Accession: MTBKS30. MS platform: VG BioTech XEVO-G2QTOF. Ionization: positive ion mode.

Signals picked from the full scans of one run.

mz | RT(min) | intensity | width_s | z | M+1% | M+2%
1115.185 | 3.41 | 6.0e2 | 1 | - | - | -
408.022 | 3.41 | 4.3e2 | 1 | - | - | -
761.098 | 3.41 | 9.2e2 | 2 | - | - | -
731.186 | 3.41 | 4.6e2 | 2 | 1 | 50 | -
450.047 | 3.41 | 4.2e2 | 1 | - | - | -
1115.204 | 3.41 | 5.7e2 | 0 | - | - | -
395.061 | 3.41 | 4.5e2 | 1 | - | - | -
408.014 | 3.42 | 5.6e2 | 2 | - | - | -
730.167 | 3.42 | 3.8e2 | 1 | - | - | -
1114.170 | 3.42 | 3.9e2 | 1 | - | - | -
392.051 | 3.42 | 4.8e2 | 1 | - | - | -
147.063 | 3.42 | 4.6e2 | 2 | - | - | -
400.153 | 3.43 | 5.8e2 | 1 | - | - | -
470.156 | 3.43 | 4.9e2 | 5 | - | - | -
730.192 | 3.43 | 7.6e2 | 1 | - | - | -
157.055 | 3.43 | 5.4e2 | 1 | - | - | -
180.035 | 3.43 | 5.2e2 | 1 | - | - | -
235.097 | 3.43 | 4.7e2 | 2 | - | - | -
721.211 | 3.44 | 4.9e2 | 2 | 1 | 34 | -
187.076 | 3.44 | 4.4e2 | 2 | - | - | -
137.060 | 3.44 | 4.3e2 | 2 | - | - | -
207.067 | 3.44 | 8.7e2 | 3 | - | - | -
478.155 | 3.44 | 5.7e2 | 2 | 2 | 66 | -
323.129 | 3.44 | 9.2e2 | 1 | 1 | 23 | -
342.149 | 3.45 | 6.2e2 | 1 | - | - | -
391.051 | 3.45 | 3.8e2 | 1 | - | - | -
395.071 | 3.45 | 5.2e2 | 1 | - | - | -
226.154 | 3.45 | 4.1e2 | 1 | - | - | -
515.125 | 3.46 | 4.3e2 | 0 | - | - | -
611.163 | 3.46 | 9.3e2 | 2 | 1 | 31 | -
130.970 | 3.46 | 4.5e2 | 1 | - | - | -
135.118 | 3.46 | 1.0e3 | 3 | - | - | -
190.132 | 3.46 | 3.9e2 | 1 | - | - | -
145.049 | 3.46 | 4.0e2 | 1 | - | - | -
140.107 | 3.47 | 1.1e3 | 3 | 1 | 10 | -
179.144 | 3.47 | 6.7e2 | 1 | - | - | -
123.081 | 3.47 | 5.9e2 | 3 | - | - | -
113.062 | 3.47 | 4.0e2 | 1 | - | - | -
325.071 | 3.47 | 8.9e2 | 2 | - | - | -
165.128 | 3.47 | 4.8e2 | 3 | - | - | -
119.085 | 3.47 | 4.0e2 | 2 | - | - | -
325.076 | 3.48 | 5.9e2 | 1 | 1 | 33 | -
95.087 | 3.48 | 5.0e2 | 2 | - | - | -
341.140 | 3.48 | 1.1e3 | 1 | - | - | -
421.138 | 3.48 | 5.3e2 | 2 | - | - | -
295.102 | 3.48 | 4.3e2 | 2 | - | - | -
179.143 | 3.48 | 5.5e2 | 1 | - | - | -
147.119 | 3.48 | 4.7e2 | 1 | - | - | -
400.218 | 3.48 | 8.3e2 | 2 | - | - | -
113.060 | 3.48 | 4.8e2 | 2 | - | - | -
158.003 | 3.48 | 4.8e2 | 4 | - | - | -
226.146 | 3.49 | 5.6e2 | 1 | - | - | -
421.148 | 3.49 | 8.7e2 | 1 | - | - | -
709.197 | 3.49 | 4.8e2 | 1 | 1 | 55 | -
209.152 | 3.49 | 7.2e2 | 1 | - | - | -
387.210 | 3.49 | 6.1e2 | 2 | - | - | -
709.210 | 3.49 | 4.2e2 | 2 | - | - | -
225.151 | 3.50 | 8.3e2 | 1 | - | - | -
158.006 | 3.50 | 3.8e2 | 2 | - | - | -
432.262 | 3.50 | 4.1e2 | 1 | - | - | -
377.074 | 3.50 | 4.3e2 | 1 | - | - | -
377.062 | 3.50 | 1.0e3 | 1 | 1 | 31 | -
164.046 | 3.50 | 5.1e2 | 2 | - | - | -
209.156 | 3.50 | 4.4e2 | 1 | - | - | -
709.195 | 3.50 | 5.0e2 | 1 | - | - | -
595.162 | 3.51 | 7.9e2 | 2 | 1 | 50 | -
215.073 | 3.51 | 4.2e2 | 1 | - | - | -
197.120 | 3.51 | 5.6e2 | 1 | - | - | -
208.139 | 3.51 | 5.3e2 | 1 | - | - | -
433.123 | 3.51 | 4.1e2 | 1 | - | - | -
433.114 | 3.51 | 1.0e3 | 3 | - | - | -
165.055 | 3.52 | 4.8e2 | 3 | - | - | -
371.148 | 3.52 | 6.3e2 | 2 | - | - | -
451.122 | 3.53 | 5.8e2 | 2 | - | - | -
130.969 | 3.53 | 4.1e2 | 1 | - | - | -
451.128 | 3.54 | 5.3e2 | 2 | - | - | -
237.189 | 3.55 | 8.8e2 | 3 | 1 | 11 | -
359.169 | 3.55 | 5.6e2 | 2 | - | - | -
709.195 | 3.55 | 4.0e2 | 2 | - | - | -
337.091 | 3.56 | 6.6e2 | 1 | - | - | -
207.136 | 3.56 | 5.7e2 | 2 | - | - | -
186.957 | 3.56 | 4.4e2 | 2 | - | - | -
169.975 | 3.56 | 4.2e2 | 1 | - | - | -
175.148 | 3.56 | 6.8e2 | 2 | 1 | 20 | -
207.141 | 3.56 | 6.8e2 | 1 | - | - | -
337.096 | 3.56 | 9.4e2 | 2 | - | - | -
207.066 | 3.57 | 4.1e2 | 3 | - | - | -
158.004 | 3.57 | 5.4e2 | 5 | - | - | -
137.062 | 3.58 | 4.4e2 | 1 | - | - | -
207.139 | 3.58 | 4.2e2 | 1 | - | - | -
189.129 | 3.59 | 5.1e2 | 2 | - | - | -
128.951 | 3.59 | 4.8e2 | 2 | - | - | -
433.114 | 3.59 | 3.9e2 | 2 | - | - | -
339.108 | 3.60 | 4.9e2 | 1 | - | - | -
345.129 | 3.60 | 8.5e2 | 1 | 1 | 26 | -
503.194 | 3.60 | 3.8e2 | 1 | - | - | -
345.136 | 3.60 | 8.8e2 | 2 | - | - | -
355.106 | 3.61 | 7.6e2 | 1 | - | - | -
169.980 | 3.61 | 3.8e2 | 3 | - | - | -
186.957 | 3.61 | 4.3e2 | 4 | - | - | -
